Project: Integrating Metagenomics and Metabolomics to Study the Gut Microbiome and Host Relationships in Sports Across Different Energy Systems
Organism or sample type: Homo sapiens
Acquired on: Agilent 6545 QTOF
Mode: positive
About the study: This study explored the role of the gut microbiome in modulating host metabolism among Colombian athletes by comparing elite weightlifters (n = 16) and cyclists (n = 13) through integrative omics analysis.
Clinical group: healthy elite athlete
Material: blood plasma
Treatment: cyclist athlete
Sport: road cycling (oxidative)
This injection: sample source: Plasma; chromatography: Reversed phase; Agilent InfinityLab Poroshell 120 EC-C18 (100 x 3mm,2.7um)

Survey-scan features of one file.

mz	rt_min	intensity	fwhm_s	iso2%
1085.655	11.15	1.9e4	4	-
1078.631	11.15	1.4e4	4	20
1063.158	11.15	1.2e4	4	-
544.342	11.16	9.8e5	5	6
566.322	11.16	4.9e4	4	-
545.391	11.16	3.1e4	4	-
445.295	11.16	1.5e4	5	-
582.296	11.16	1.4e4	4	-
424.343	11.28	1.3e5	5	4
448.343	11.28	1.9e4	4	-
508.340	11.33	1.3e4	6	-
298.348	11.35	1.8e5	5	3
520.341	11.36	7.7e4	5	6
496.344	11.38	1.4e6	5	7
184.074	11.38	2.9e5	5	1
991.674	11.38	1.3e5	4	17
518.323	11.38	1.2e5	5	-
534.297	11.38	3.5e4	5	11
1013.655	11.38	2.9e4	3	-
125.000	11.38	2.4e4	5	-
104.107	11.38	2.0e4	5	-
478.330	11.38	1.4e4	5	-
595.259	11.38	1.2e4	5	-
1044.586	11.38	1.1e4	4	19
1016.637	11.38	1.0e4	4	-
1080.563	11.38	8.3e3	4	-
755.986	11.38	8.2e3	4	-
98.984	11.40	1.0e4	6	-
538.309	11.40	9.3e3	5	30
596.264	11.40	8.6e3	5	45
546.356	11.45	3.9e4	4	8
570.356	11.48	3.9e4	4	-
431.317	11.48	1.7e4	5	5
332.332	11.56	1.0e4	6	-
454.293	11.58	5.7e4	5	-
235.169	11.59	1.7e4	4	-
249.185	11.63	8.4e3	4	-
991.679	11.66	1.5e6	5	25
497.347	11.66	1.4e6	6	4
496.458	11.66	3.7e5	5	-
184.074	11.66	1.4e5	5	-
104.107	11.66	8.6e4	7	-
1013.656	11.66	8.0e4	6	-
478.330	11.66	3.7e4	5	5
1018.130	11.66	2.7e4	5	-
770.965	11.66	1.7e4	5	-
523.299	11.66	1.6e4	5	-
1029.630	11.66	1.4e4	5	26
755.987	11.66	1.3e4	6	-
524.300	11.66	1.2e4	5	-
125.000	11.66	1.2e4	5	-
770.464	11.66	1.1e4	5	-
522.798	11.66	1.1e4	5	-
599.440	11.66	9.7e3	5	-
515.313	11.66	9.5e3	5	-
313.274	11.66	9.1e3	10	-
546.356	11.68	1.6e5	5	6
1041.689	11.68	7.5e4	4	23
1002.657	11.68	2.3e4	5	-
595.259	11.68	1.2e4	8	-
258.110	11.68	9.0e3	5	-
1015.638	11.69	3.6e4	6	21
1044.586	11.69	2.1e4	7	24
538.309	11.69	1.0e4	8	29
596.264	11.69	8.0e3	8	61
1035.638	11.69	7.6e3	6	-
518.323	11.71	1.4e5	8	5
534.296	11.71	3.7e4	8	-
402.358	11.71	2.1e4	5	-
450.359	11.71	9.7e3	5	-
1080.563	11.71	7.6e3	5	-
400.343	11.76	1.6e5	4	-
522.357	11.79	3.8e5	5	5
544.338	11.79	3.5e4	4	-
332.332	11.84	8.9e4	5	4
570.356	11.86	2.6e4	4	-
135.044	11.87	9.7e3	6	-
284.332	11.89	5.0e4	6	-
480.309	11.97	5.6e4	4	4
510.356	11.97	9.8e3	5	-
428.374	11.97	8.6e3	4	-
339.290	11.97	7.6e3	5	-
438.298	12.01	1.3e4	5	-
426.359	12.04	1.7e5	4	-
482.362	12.04	1.6e5	5	5
504.345	12.04	1.6e4	5	-
522.360	12.06	1.5e6	6	10
1043.706	12.06	2.1e5	4	18
544.339	12.06	1.5e5	6	9
104.107	12.06	5.7e4	6	-
560.312	12.06	4.0e4	6	12
1065.687	12.06	3.8e4	4	-
184.074	12.06	3.7e4	5	-
1067.668	12.06	2.5e4	4	21
1003.710	12.06	1.6e4	4	-
1096.617	12.06	1.5e4	4	18
1055.690	12.06	1.3e4	4	-
621.275	12.06	9.8e3	6	-
795.012	12.06	9.3e3	4	-
564.326	12.06	7.5e3	6	51
